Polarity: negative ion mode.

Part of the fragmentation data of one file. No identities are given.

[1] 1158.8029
"M/Z","RA"
"632.0638","3.5"
"579.1522","11.7"
"289.1211","3.9"
"289.0724","100.0"
"245.0825","12.0"
"205.0509","3.9"
"203.0717","6.9"
"187.0405","3.9"
"179.0356","2.2"
"159.0456","3.6"
"137.0249","2.2"

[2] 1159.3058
"M/Z","RA"
"632.0638","3.5"
"579.1522","11.7"
"289.1211","3.9"
"289.0724","100.0"
"245.0825","11.9"
"205.0509","3.9"
"203.0717","6.9"
"187.0405","3.9"
"179.0356","2.2"
"159.0456","3.6"
"137.0249","2.2"

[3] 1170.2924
"M/Z","RA"
"632.0638","3.5"
"579.1522","11.7"
"289.1211","3.9"
"289.0724","100.0"
"245.0825","11.9"
"205.0509","3.9"
"203.0717","6.9"
"187.0405","3.9"
"179.0356","2.2"
"159.0456","3.6"
"137.0249","2.2"

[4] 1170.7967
"M/Z","RA"
"632.0638","3.5"
"579.1522","11.7"
"289.1211","3.9"
"289.0724","100.0"
"245.0825","12.0"
"205.0509","3.9"
"203.0717","6.9"
"187.0405","3.9"
"179.0356","2.2"
"159.0456","3.6"
"137.0249","2.2"

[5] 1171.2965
"M/Z","RA"
"632.0638","3.4"
"579.1522","11.7"
"289.0724","100.0"
"245.0825","11.9"
"205.0509","3.9"
"203.0717","6.9"
"187.0405","3.9"
"179.0356","2.2"
"159.0456","3.6"
"137.0249","2.2"

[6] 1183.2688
"M/Z","RA"
"632.0638","3.5"
"579.1522","11.7"
"289.1211","3.9"
"289.0724","100.0"
"245.0825","12.0"
"205.0509","3.9"
"203.0717","6.9"
"187.0405","3.9"
"179.0356","2.2"
"159.0456","3.6"
"137.0249","2.2"

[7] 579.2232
"M/Z","RA"
"289.1211","3.9"
"289.0724","100.0"
"245.0825","11.3"
"205.0509","3.9"
"203.0717","6.9"
"187.0405","3.9"
"179.0356","2.2"
"159.0456","2.3"

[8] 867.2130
"M/Z","RA"
"632.0638","3.5"
"579.1522","11.7"
"289.1211","3.9"
"289.0724","100.0"
"245.0825","11.9"
"205.0509","3.9"
"203.0717","6.9"
"187.0405","3.9"
"179.0356","2.2"
"159.0456","3.6"
"137.0249","2.2"

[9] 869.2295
"M/Z","RA"
"632.0638","3.5"
"579.1522","11.7"
"289.1211","3.9"
"289.0724","100.0"
"245.0825","12.0"
"205.0509","3.9"
"203.0717","6.9"
"187.0405","3.9"
"179.0356","2.2"
"159.0456","3.6"
"137.0249","2.2"

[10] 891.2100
"M/Z","RA"
"632.0638","3.5"
"579.1522","11.7"
"289.1211","3.9"
"289.0724","100.0"
"245.0825","12.0"
"205.0509","3.9"
"203.0717","6.9"
"187.0405","3.9"
"179.0356","2.2"
"159.0456","3.6"
"137.0249","2.2"

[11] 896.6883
"M/Z","RA"
"632.0638","3.5"
"579.1522","11.7"
"289.1211","3.9"
"289.0724","100.0"
"245.0825","12.0"
"205.0509","3.9"
"203.0717","6.9"
"187.0405","3.9"
"179.0356","2.2"
"159.0456","3.6"
"137.0249","2.2"

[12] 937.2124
"M/Z","RA"
"632.0638","3.5"
"579.1522","11.7"
"289.1211","3.9"
"289.0724","100.0"
"245.0825","12.0"
"205.0509","3.9"
"203.0717","6.9"
"187.0405","3.9"
"179.0356","2.2"
"159.0456","3.6"
"137.0249","2.2"

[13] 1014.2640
"M/Z","RA"
"632.0613","4.5"
"603.1099","2.2"
"579.1509","10.4"
"289.1206","3.5"
"289.0722","100.0"
"245.0822","11.3"
"205.0514","4.4"
"203.0712","6.5"
"187.0403","4.6"
"179.0354","2.4"
"164.0111","2.9"
"159.0466","3.7"
"151.0409","2.4"
"137.0246","2.4"

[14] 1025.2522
"M/Z","RA"
"632.0613","4.5"
"603.1099","2.2"
"579.1509","10.4"
"289.1206","3.5"
"289.0722","100.0"
"245.0822","11.3"
"205.0514","4.4"
"203.0712","6.5"
"187.0403","4.6"
"179.0354","2.4"
"164.0111","2.9"
"159.0466","3.7"
"151.0409","2.4"
"137.0246","2.4"

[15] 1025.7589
"M/Z","RA"
"632.0613","4.5"
"603.1099","2.2"
"579.1509","10.4"
"289.1206","3.5"
"289.0722","100.0"
"245.0822","11.3"
"205.0514","4.4"
"203.0712","6.5"
"187.0403","4.6"
"179.0354","2.5"
"164.0111","2.9"
"159.0466","3.7"
"151.0409","2.4"
"137.0246","2.4"

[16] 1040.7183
"M/Z","RA"
"632.0613","4.5"
"603.1099","2.2"
"579.1509","10.4"
"289.1206","3.5"
"289.0722","100.0"
"245.0822","11.3"
"205.0514","4.4"
"203.0712","6.5"
"187.0403","4.6"
"179.0354","2.4"
"164.0111","2.9"
"159.0466","3.7"
"151.0409","2.4"
"137.0246","2.4"

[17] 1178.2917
"M/Z","RA"
"632.0613","4.6"
"603.1099","2.3"
"289.1206","3.6"
"289.0722","100.0"
"245.0822","9.7"
"205.0514","4.5"
"203.0712","6.6"
"187.0403","4.6"
"179.0354","2.6"
"161.0614","2.2"
"159.0466","3.4"
"151.0409","2.5"
"137.0246","2.2"

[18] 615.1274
"M/Z","RA"
"603.1099","2.2"
"579.1509","10.2"
"289.1206","3.5"
"289.0722","100.0"
"245.0822","11.3"
"205.0514","4.4"
"203.0712","6.5"
"187.0403","4.6"
"179.0354","2.5"
"164.0111","2.9"
"161.0614","2.2"
"159.0466","3.7"
"151.0409","2.4"
"137.0246","2.4"

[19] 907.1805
"M/Z","RA"
"632.0613","4.5"
"603.1099","2.2"
"579.1509","10.4"
"289.1206","3.5"
"289.0722","100.0"
"245.0822","11.3"
"205.0514","4.4"
"203.0712","6.5"
"187.0403","4.6"
"179.0354","2.5"
"164.0111","2.9"
"159.0466","3.7"
"151.0409","2.4"
"137.0246","2.4"

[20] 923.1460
"M/Z","RA"
"632.0613","4.5"
"603.1099","2.2"
"579.1509","10.4"
"289.1206","3.5"
"289.0722","100.0"
"245.0822","11.4"
"205.0514","4.4"
"203.0712","6.5"
"187.0403","4.6"
"179.0354","2.5"
"164.0111","2.9"
"159.0466","3.7"
"151.0409","2.4"
"137.0246","2.4"

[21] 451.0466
"M/Z","RA"
"342.9927","44.4"
"327.0474","17.0"
"325.0479","37.9"
"245.0822","100.0"
"205.0506","40.2"
"203.0714","85.2"
"187.0410","56.3"
"179.0350","25.8"
"164.0122","31.9"
"161.0616","26.9"
"159.0455","33.4"
"151.0397","27.8"
"137.0248","41.6"
"123.0459","24.7"

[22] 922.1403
"M/Z","RA"
"632.0622","5.3"
"603.1102","3.1"
"579.1512","8.3"
"289.1203","3.0"
"289.0723","100.0"
"245.0826","12.6"
"205.0509","5.2"
"203.0713","8.2"
"187.0401","5.4"
"179.0353","3.1"
"164.0114","3.0"
"159.0457","4.5"
"151.0408","2.7"
"137.0247","3.5"

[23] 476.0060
"M/Z","RA"
"465.0778","35.1"
"342.9910","98.1"
"327.0462","36.1"
"325.0500","100.0"
"227.0717","38.7"
"221.0827","34.4"
"175.0407","39.0"
"165.0189","38.9"
"161.0614","55.5"
"159.0460","81.5"
"151.0414","55.6"
"149.0241","52.4"
"137.0258","70.3"
"125.0239","39.0"

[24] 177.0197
"M/Z","RA"
"162.0356","100.0"

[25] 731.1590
"M/Z","RA"
"315.0100","100.0"

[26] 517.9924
"M/Z","RA"
"510.9959","3.7"
"493.0540","2.1"
"479.0596","3.2"
"457.0775","40.0"
"331.0465","2.3"
"305.0665","11.4"
"287.0567","2.5"
"269.0463","2.6"
"193.0144","2.4"
"170.0186","6.6"
"169.0145","100.0"
"161.0246","3.5"
"125.0244","12.7"

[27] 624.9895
"M/Z","RA"
"541.0248","8.1"
"518.9940","23.1"
"510.9959","100.0"
"509.9874","24.1"
"508.9905","14.0"
"495.0402","14.7"
"494.0531","10.8"
"481.0422","7.4"
"389.0093","6.9"
"357.9813","10.7"
"289.0596","7.2"
"180.0428","8.3"
"166.0254","8.6"
"124.0157","9.3"

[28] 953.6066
"M/Z","RA"
"915.1619","5.9"
"510.9959","3.7"
"479.0596","3.2"
"457.0775","40.3"
"331.0465","2.6"
"305.0665","11.4"
"287.0567","2.8"
"269.0463","2.6"
"193.0144","2.4"
"170.0186","6.6"
"169.0501","4.0"
"169.0145","100.0"
"161.0246","3.5"
"125.0244","12.7"

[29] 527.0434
"M/Z","RA"
"510.9987","2.9"
"479.0601","2.6"
"457.0777","50.6"
"331.0453","2.7"
"305.0676","9.9"
"287.0571","2.4"
"269.0451","2.2"
"193.0149","2.5"
"170.0188","6.7"
"169.0501","4.8"
"169.0143","100.0"
"161.0250","3.1"
"125.0246","11.7"

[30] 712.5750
"M/Z","RA"
"510.9982","2.0"
"479.0605","2.3"
"459.0835","2.1"
"331.0468","2.8"
"305.0669","9.1"
"269.0467","2.3"
"193.0150","2.1"
"170.0181","6.9"
"169.0504","4.7"
"169.0145","100.0"
"161.0249","2.8"
"125.0248","11.5"

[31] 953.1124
"M/Z","RA"
"510.9982","2.2"
"479.0605","2.3"
"457.0782","61.2"
"455.0629","2.2"
"331.0468","2.7"
"305.0669","10.3"
"287.0575","2.2"
"269.0467","2.2"
"193.0150","2.0"
"170.0181","6.6"
"169.0145","100.0"
"161.0249","3.0"
"125.0248","11.0"

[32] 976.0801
"M/Z","RA"
"968.0767","3.5"
"915.1614","11.2"
"510.9971","2.1"
"479.0597","2.4"
"457.0778","68.9"
"331.0469","3.1"
"305.0670","10.9"
"287.0571","2.6"
"269.0462","2.2"
"193.0146","2.0"
"169.0502","12.1"
"169.0144","100.0"
"161.0254","2.6"
"125.0249","10.2"

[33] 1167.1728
"M/Z","RA"
"968.0771","3.0"
"915.1647","11.5"
"457.0789","72.6"
"331.0461","2.8"
"305.0674","10.5"
"287.0572","2.7"
"269.0471","2.1"
"169.0505","12.6"
"169.0146","100.0"
"161.0253","2.5"
"125.0249","10.1"

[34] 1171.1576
"M/Z","RA"
"968.0771","2.8"
"915.1647","10.2"
"457.0789","64.5"
"331.0461","2.5"
"305.0674","9.3"
"287.0572","2.4"
"169.0146","100.0"
"161.0253","2.2"
"125.0249","8.8"

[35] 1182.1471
"M/Z","RA"
"968.0771","2.8"
"915.1647","10.2"
"457.0789","64.4"
"331.0461","2.5"
"305.0674","9.3"
"287.0572","2.4"
"169.0146","100.0"
"161.0253","2.2"
"125.0249","8.8"

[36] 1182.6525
"M/Z","RA"
"968.0771","2.9"
"915.1647","10.9"
"457.0789","68.3"
"331.0461","2.7"
"305.0674","9.9"
"287.0572","2.6"
"170.0187","5.3"
"169.0146","100.0"
"161.0253","2.3"
"125.0249","9.4"

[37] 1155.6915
"M/Z","RA"
"968.0777","2.7"
"915.1631","12.3"
"457.0782","69.4"
"455.0624","2.1"
"331.0468","2.6"
"305.0675","9.6"
"287.0565","2.6"
"169.0145","100.0"
"161.0252","2.2"
"125.0250","8.9"

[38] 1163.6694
"M/Z","RA"
"968.0777","3.0"
"915.1631","13.9"
"479.0608","2.1"
"457.0782","78.0"
"455.0624","2.4"
"331.0468","2.9"
"305.0675","10.8"
"287.0565","2.9"
"269.0465","2.1"
"170.0178","6.7"
"169.0504","5.8"
"169.0145","100.0"
"161.0252","2.5"
"125.0250","9.7"

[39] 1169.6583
"M/Z","RA"
"968.0740","3.6"
"915.1627","14.4"
"457.0783","84.5"
"455.0628","2.7"
"331.0486","3.0"
"305.0677","11.5"
"287.0587","2.8"
"169.0506","11.9"
"169.0145","100.0"
"161.0257","2.5"
"125.0249","9.4"

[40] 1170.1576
"M/Z","RA"
"968.0777","2.7"
"915.1631","12.3"
"457.0782","69.3"
"455.0624","2.1"
"331.0468","2.6"
"305.0675","9.6"
"287.0565","2.5"
"169.0145","100.0"
"161.0252","2.2"
"125.0250","8.9"

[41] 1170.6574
"M/Z","RA"
"968.0740","3.2"
"915.1627","12.9"
"457.0783","75.5"
"455.0628","2.4"
"331.0486","2.7"
"305.0677","10.2"
"287.0587","2.5"
"169.0145","100.0"
"161.0257","2.2"
"125.0249","8.4"

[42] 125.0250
"M/Z","RA"
"125.0250","100.0"
"123.0092","4.7"

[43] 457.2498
"M/Z","RA"
"455.0624","2.4"
"331.0468","2.9"
"305.0675","10.8"
"287.0565","2.7"
"269.0465","2.0"
"170.0178","6.7"
"169.0504","5.8"
"169.0145","100.0"
"161.0252","2.5"
"125.0250","9.7"

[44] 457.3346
"M/Z","RA"
"455.0624","2.4"
"331.0468","2.9"
"305.0675","10.8"
"287.0565","2.9"
"269.0465","2.0"
"170.0178","6.7"
"169.0504","5.8"
"169.0145","100.0"
"161.0252","2.5"
"125.0250","9.7"

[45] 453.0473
"M/Z","RA"
"331.0486","3.0"
"305.0677","11.5"
"287.0587","2.7"
"170.0187","6.1"
"169.0506","5.7"
"169.0145","100.0"
"161.0257","2.5"
"125.0249","9.4"

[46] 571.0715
"M/Z","RA"
"510.9969","3.9"
"479.0593","3.1"
"457.0773","46.4"
"331.0463","2.7"
"305.0667","10.5"
"287.0584","2.3"
"269.0461","2.3"
"193.0140","2.6"
"170.0187","6.9"
"169.0501","4.1"
"169.0143","100.0"
"161.0252","3.0"
"125.0247","13.1"

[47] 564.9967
"M/Z","RA"
"457.0783","84.5"
"455.0628","2.7"
"331.0486","3.0"
"305.0677","11.5"
"287.0587","2.8"
"170.0187","6.2"
"169.0506","5.7"
"169.0145","100.0"
"161.0257","2.5"
"125.0249","9.4"

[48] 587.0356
"M/Z","RA"
"479.0608","2.1"
"457.0782","78.0"
"455.0624","2.4"
"331.0468","2.8"
"305.0675","10.8"
"287.0565","2.7"
"269.0465","2.1"
"169.0504","12.4"
"169.0145","100.0"
"161.0252","2.5"
"125.0250","9.7"

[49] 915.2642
"M/Z","RA"
"457.0783","84.5"
"455.0628","2.7"
"331.0486","3.0"
"305.0677","11.5"
"287.0587","2.8"
"170.0187","6.1"
"169.0506","5.7"
"169.0145","100.0"
"161.0257","2.5"
"125.0249","9.4"

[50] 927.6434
"M/Z","RA"
"915.1631","13.9"
"479.0608","2.1"
"457.0782","78.1"
"455.0624","2.4"
"331.0468","2.9"
"305.0675","10.8"
"287.0565","2.9"
"269.0465","2.1"
"169.0504","12.5"
"169.0145","100.0"
"161.0252","2.5"
"125.0250","10.0"

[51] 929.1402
"M/Z","RA"
"915.1624","9.5"
"457.0779","60.9"
"455.0638","2.1"
"331.0468","2.3"
"305.0672","9.1"
"287.0568","2.3"
"170.0179","5.7"
"169.0146","100.0"
"161.0249","2.5"
"125.0246","9.2"

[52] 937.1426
"M/Z","RA"
"915.1631","12.3"
"457.0782","69.3"
"455.0624","2.1"
"331.0468","2.6"
"305.0675","9.6"
"287.0565","2.5"
"169.0145","100.0"
"161.0252","2.2"
"125.0250","8.9"

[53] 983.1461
"M/Z","RA"
"968.0771","2.8"
"915.1647","10.2"
"457.0789","64.5"
"331.0461","2.5"
"305.0674","9.3"
"287.0572","2.4"
"169.0146","100.0"
"161.0253","2.2"
"125.0249","8.8"

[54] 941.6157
"M/Z","RA"
"915.1627","12.9"
"457.0783","75.5"
"455.0628","2.4"
"331.0486","2.7"
"305.0677","10.2"
"287.0587","2.5"
"169.0145","100.0"
"161.0257","2.2"
"125.0249","8.4"

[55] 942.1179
"M/Z","RA"
"915.1627","12.9"
"457.0783","75.5"
"455.0628","2.4"
"331.0486","2.7"
"305.0677","10.2"
"287.0587","2.5"
"169.0145","100.0"
"161.0257","2.2"
"125.0249","8.4"

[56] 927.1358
"M/Z","RA"
"915.1631","12.3"
"457.0782","69.3"
"455.0624","2.1"
"331.0468","2.6"
"305.0675","9.6"
"287.0565","2.5"
"169.0145","100.0"
"161.0252","2.2"
"125.0250","8.9"

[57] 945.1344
"M/Z","RA"
"915.1627","14.4"
"457.0783","84.5"
"455.0628","2.7"
"331.0486","3.0"
"305.0677","11.5"
"287.0587","2.8"
"169.0506","11.9"
"169.0145","100.0"
"161.0257","2.5"
"125.0249","9.4"

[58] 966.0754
"M/Z","RA"
"915.1631","12.3"
"457.0782","69.4"
"455.0624","2.1"
"331.0468","2.6"
"305.0675","9.6"
"287.0565","2.6"
"169.0145","100.0"
"161.0252","2.2"
"125.0250","8.9"

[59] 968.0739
"M/Z","RA"
"968.0740","3.2"
"915.1627","12.9"
"457.0783","75.6"
"455.0628","2.4"
"331.0486","2.7"
"305.0677","10.3"
"287.0587","2.4"
"169.0145","100.0"
"161.0257","2.2"
"125.0249","8.4"

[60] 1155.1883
"M/Z","RA"
"968.0763","2.9"
"915.1624","10.6"
"457.0779","68.2"
"455.0638","2.3"
"331.0468","2.6"
"305.0672","10.2"
"287.0568","2.6"
"269.0463","2.2"
"170.0179","6.4"
"169.0504","12.0"
"169.0146","100.0"
"161.0249","2.7"
"125.0246","10.3"
